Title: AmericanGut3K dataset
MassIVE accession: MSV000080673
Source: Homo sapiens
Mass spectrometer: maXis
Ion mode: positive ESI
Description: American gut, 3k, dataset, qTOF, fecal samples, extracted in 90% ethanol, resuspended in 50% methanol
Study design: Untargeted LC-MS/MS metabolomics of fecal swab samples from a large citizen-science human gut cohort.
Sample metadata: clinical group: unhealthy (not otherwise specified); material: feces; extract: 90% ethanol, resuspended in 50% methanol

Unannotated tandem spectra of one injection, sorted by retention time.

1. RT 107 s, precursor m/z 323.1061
277.098:100 251.079:58 207.050:44 233.070:31 189.045:24 278.101:20 295.070:17 145.017:17 318.110:16 323.105:14 321.171:14 181.040:13 315.111:12 162.971:12

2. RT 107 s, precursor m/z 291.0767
289.089:100 205.018:15 177.042:14 247.078:11 289.185:10 175.997:10 214.980:10 189.049:9 275.118:9 265.091:8 145.019:8 207.052:8 265.022:8 208.059:8

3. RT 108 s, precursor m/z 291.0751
289.088:100 265.095:32 289.177:21 177.045:16 251.070:15 195.052:14 228.205:13 288.919:13 247.085:13 233.062:13 158.001:12 160.027:12 204.923:12 211.218:12

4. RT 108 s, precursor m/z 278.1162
276.113:100 222.117:14 276.298:13 165.044:11 137.045:10 236.936:9 260.094:9 157.087:8 251.085:8 259.111:8 218.102:7 275.107:7 145.023:6 162.044:6

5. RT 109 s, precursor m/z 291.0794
289.089:100 231.082:19 265.099:17 247.085:15 233.069:13 179.000:11 222.020:10 207.058:9 195.108:9 177.042:8 251.031:8 159.071:8 103.038:8 289.012:7

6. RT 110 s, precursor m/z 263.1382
261.130:100 191.938:2 99.963:2 74.900:2 251.068:2 261.094:2 177.068:2 199.861:2 205.139:2 134.098:2 211.093:2 254.274:2 131.027:1 193.063:1

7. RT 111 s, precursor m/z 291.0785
289.088:100 115.005:12 231.085:10 195.054:8 147.948:7 221.063:6 249.001:6 249.041:6 115.958:6 263.020:6 207.050:5 289.034:5 221.037:5 259.124:5

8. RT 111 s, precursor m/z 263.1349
261.132:100 263.136:31 183.043:2 135.042:1 176.126:1 233.042:1 139.040:1 204.087:1 235.022:1 225.854:1

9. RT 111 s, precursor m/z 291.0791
291.079:100 289.089:81 265.095:10 222.018:8 115.005:7 231.087:7 251.086:6 247.085:5 201.918:5 182.062:4 221.083:4 227.143:4 273.958:4 207.055:4

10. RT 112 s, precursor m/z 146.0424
146.043:100 126.044:67 113.036:57 117.039:23 142.034:21 133.033:19 75.010:15 86.977:13 132.041:13 129.029:11 115.007:10 134.030:8 114.970:7 122.018:6

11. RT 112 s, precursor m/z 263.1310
261.130:100 263.134:31 236.038:3 88.088:2 89.062:2 184.187:2 91.022:2 153.121:2 238.736:1 241.062:1 106.025:1 150.095:1 93.872:1 181.090:1

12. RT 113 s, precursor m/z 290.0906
290.094:100 231.084:70 207.047:38 138.917:30 258.042:25 196.009:22 286.295:21 288.089:21 221.080:20 146.142:18 85.029:18 189.040:17 233.062:16 226.000:15
